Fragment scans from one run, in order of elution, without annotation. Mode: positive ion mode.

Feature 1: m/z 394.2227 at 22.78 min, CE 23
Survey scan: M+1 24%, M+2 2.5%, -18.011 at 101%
204.6230	999
159.5867	828
153.6849	780
133.3096	852
67.7939	964
57.2967	742

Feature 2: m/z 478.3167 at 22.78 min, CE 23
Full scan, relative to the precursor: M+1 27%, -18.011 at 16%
170.2249	746
112.6257	934
102.9729	860
88.6260	779
84.8814	999
70.8888	768
68.1153	989
64.1915	768

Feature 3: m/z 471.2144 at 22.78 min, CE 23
471.2147	999
289.9487	220
102.9529	198
88.0380	185
85.9799	204
64.0622	179

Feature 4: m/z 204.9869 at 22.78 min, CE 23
204.9868	999
156.0255	160
130.0409	133
116.9889	135
104.8741	189
91.8981	162
70.9176	155

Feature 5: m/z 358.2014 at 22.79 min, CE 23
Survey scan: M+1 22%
222.2189	885
101.9297	984
73.9420	999
53.9529	929

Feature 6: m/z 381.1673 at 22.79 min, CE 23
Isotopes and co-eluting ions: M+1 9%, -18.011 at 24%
381.1672	999
366.8677	47
277.1660	43
168.1128	54
164.9208	55
134.9006	48
102.0473	44
100.9349	39
65.9817	44
52.0778	41
51.0597	40

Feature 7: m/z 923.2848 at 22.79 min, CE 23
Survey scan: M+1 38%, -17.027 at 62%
923.2860	999
917.7849	53
871.3242	65
499.3539	60
377.3999	64

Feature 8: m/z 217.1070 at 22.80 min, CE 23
217.1064	999
155.0704	221
125.9466	193

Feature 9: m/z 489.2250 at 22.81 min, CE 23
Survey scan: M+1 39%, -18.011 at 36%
489.2254	999
418.9939	73
329.3939	60
305.7104	60
256.8278	64

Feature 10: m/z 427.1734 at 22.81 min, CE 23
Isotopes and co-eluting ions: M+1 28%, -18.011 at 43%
427.1718	999
228.8523	143
131.8510	137
105.0011	110
77.8995	130
71.9148	125

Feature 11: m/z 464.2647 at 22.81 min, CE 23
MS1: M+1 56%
397.4663	999
289.8702	822
65.0519	864
64.9178	913

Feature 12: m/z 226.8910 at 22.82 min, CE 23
226.8906	999
210.7214	489
155.1165	433
150.0370	430
149.4168	450
131.7767	452
83.4722	409
83.2359	431
58.7964	394
55.1299	455

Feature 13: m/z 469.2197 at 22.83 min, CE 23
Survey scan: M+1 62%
469.2203	999
408.7172	260
359.6852	315
64.9713	235
62.9431	230

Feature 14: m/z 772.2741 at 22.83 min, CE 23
291.7890	398
186.4766	313
184.0740	999
161.7620	339
121.7497	349
117.2746	342
93.7402	343

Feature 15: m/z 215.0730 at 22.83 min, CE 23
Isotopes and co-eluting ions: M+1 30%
215.0727	999
159.4249	363
144.4372	321
106.5260	272
100.8711	320
81.2059	293
71.1184	319
55.7260	300

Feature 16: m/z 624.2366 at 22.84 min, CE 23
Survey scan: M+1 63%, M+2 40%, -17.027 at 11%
483.8198	999
433.3307	929
230.8767	904
106.8711	888
103.9979	941

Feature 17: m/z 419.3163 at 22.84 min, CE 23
350.8904	999
120.6494	762
106.6043	713
74.6199	854
67.0793	895
66.6056	684
52.8141	744

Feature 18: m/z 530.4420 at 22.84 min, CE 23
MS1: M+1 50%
351.7937	921
279.7426	999
234.9831	913
110.1197	969
88.9534	983
71.0222	925

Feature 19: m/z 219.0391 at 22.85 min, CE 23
219.0385	999
213.8103	207
155.8376	239
61.9126	239

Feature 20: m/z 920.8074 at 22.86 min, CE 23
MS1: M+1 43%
889.6965	989
735.2160	884
408.2081	999
326.1244	959
167.9580	911

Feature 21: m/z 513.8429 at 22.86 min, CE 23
255.0408	926
210.9602	984
81.9549	986
65.0396	999

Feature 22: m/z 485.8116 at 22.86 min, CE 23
482.7846	999
464.2196	896
399.3330	909
242.9206	874
213.9910	846
107.1023	844

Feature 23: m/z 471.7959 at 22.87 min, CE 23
231.1084	806
228.0470	999
138.8995	760
122.9376	841
60.0753	739
56.0741	834

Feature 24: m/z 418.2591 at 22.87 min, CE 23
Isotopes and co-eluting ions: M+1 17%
270.7661	898
244.2714	859
147.1840	908
123.9172	845
58.0516	999

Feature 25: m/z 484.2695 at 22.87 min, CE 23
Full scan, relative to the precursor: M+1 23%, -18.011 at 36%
484.2732	999
326.8774	341
204.1487	427
91.0206	375
56.9488	350

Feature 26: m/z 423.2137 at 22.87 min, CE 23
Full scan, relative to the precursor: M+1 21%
423.2142	999
291.8232	72
271.7992	58
218.7861	89
149.9191	75
133.9663	77
114.1046	61
75.8878	58
55.9320	71
54.0571	66

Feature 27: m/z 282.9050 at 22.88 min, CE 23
274.1695	869
168.8703	709
153.8666	679
138.0653	753
133.9948	999
118.0790	697
85.9409	866
74.9017	742
64.9755	763
58.0226	902

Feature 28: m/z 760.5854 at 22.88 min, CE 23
506.1044	201
505.1064	636
504.1124	182
503.1054	324
431.0871	733
430.0899	328
429.0882	340
427.9554	176
417.0346	520
416.0381	294
361.0268	308
357.0703	252
356.0724	257
355.0703	381
301.0589	752
300.0624	421
299.0615	999
283.0487	408
282.0524	158
281.0517	463
240.0962	173
239.0947	268
199.7619	138
184.0736	522
167.8669	153
164.9201	155

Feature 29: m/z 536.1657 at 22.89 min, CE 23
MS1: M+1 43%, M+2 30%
503.1068	490
422.7285	321
415.0356	432
414.1264	371
408.7109	334
319.1293	339
299.0617	999
281.0521	505
244.2685	338
115.0744	332
56.8928	311

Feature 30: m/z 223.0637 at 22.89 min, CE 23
223.0634	999
123.9909	205
77.0091	211

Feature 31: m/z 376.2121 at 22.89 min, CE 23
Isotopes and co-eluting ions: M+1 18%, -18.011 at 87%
355.7537	933
345.6870	990
309.7563	963
301.1620	929
295.8732	942
112.0990	999
92.8962	885
75.0424	897

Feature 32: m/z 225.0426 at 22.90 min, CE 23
225.1966	999
225.1598	322
225.0430	715
224.9783	334

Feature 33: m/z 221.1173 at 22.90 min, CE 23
221.1173	999
148.9648	97
90.9766	255
52.0501	86

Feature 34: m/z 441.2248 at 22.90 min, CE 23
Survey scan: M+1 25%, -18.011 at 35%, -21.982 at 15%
441.2242	999
330.7685	34
164.0943	33
120.9737	31

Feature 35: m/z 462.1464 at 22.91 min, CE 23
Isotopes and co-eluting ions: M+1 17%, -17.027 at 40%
407.1043	951
339.7530	867
305.7217	914
259.0796	861
154.9680	813
150.0040	750
80.9110	824
76.0695	999
61.0298	879

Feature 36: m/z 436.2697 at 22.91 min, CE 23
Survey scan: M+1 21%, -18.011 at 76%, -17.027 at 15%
260.9595	795
177.6112	907
151.4169	762
120.0832	779
119.4467	814
108.7775	999
90.4691	817
81.8351	797
61.1197	962
60.4983	997
60.0401	882
57.6619	865
57.6335	779
54.1251	760

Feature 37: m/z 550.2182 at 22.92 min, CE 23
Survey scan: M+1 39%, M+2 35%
468.8480	896
362.6388	730
352.4635	820
275.7618	777
153.2467	765
129.2001	717
114.0551	780
112.7621	819
72.3279	771
72.2266	999
66.5571	713
65.6353	725
63.8109	729
63.6432	716
59.8052	766

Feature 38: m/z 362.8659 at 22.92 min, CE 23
294.8781	652
233.0543	999
120.0418	596
110.0690	554
88.8624	732
74.0401	618

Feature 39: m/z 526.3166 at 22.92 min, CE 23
256.8605	911
163.9365	827
156.1191	970
147.1124	999

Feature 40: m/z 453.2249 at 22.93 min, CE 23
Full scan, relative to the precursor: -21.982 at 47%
453.2259	999
432.6690	245
328.3708	257
267.9721	248
190.0110	280
63.9584	234
54.0212	251

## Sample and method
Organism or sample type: Homo sapiens
Instrument: Thermo Orbitrap Exploris 240
Material: cultured fibroblast cells
Strain: HFF-hTERT fibroblasts
Time: 48 hours post infection
Treatment: mock infection
Sample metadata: infection status: Uninfected; sample source: Primary human fibroblast cells (HFF)
Title: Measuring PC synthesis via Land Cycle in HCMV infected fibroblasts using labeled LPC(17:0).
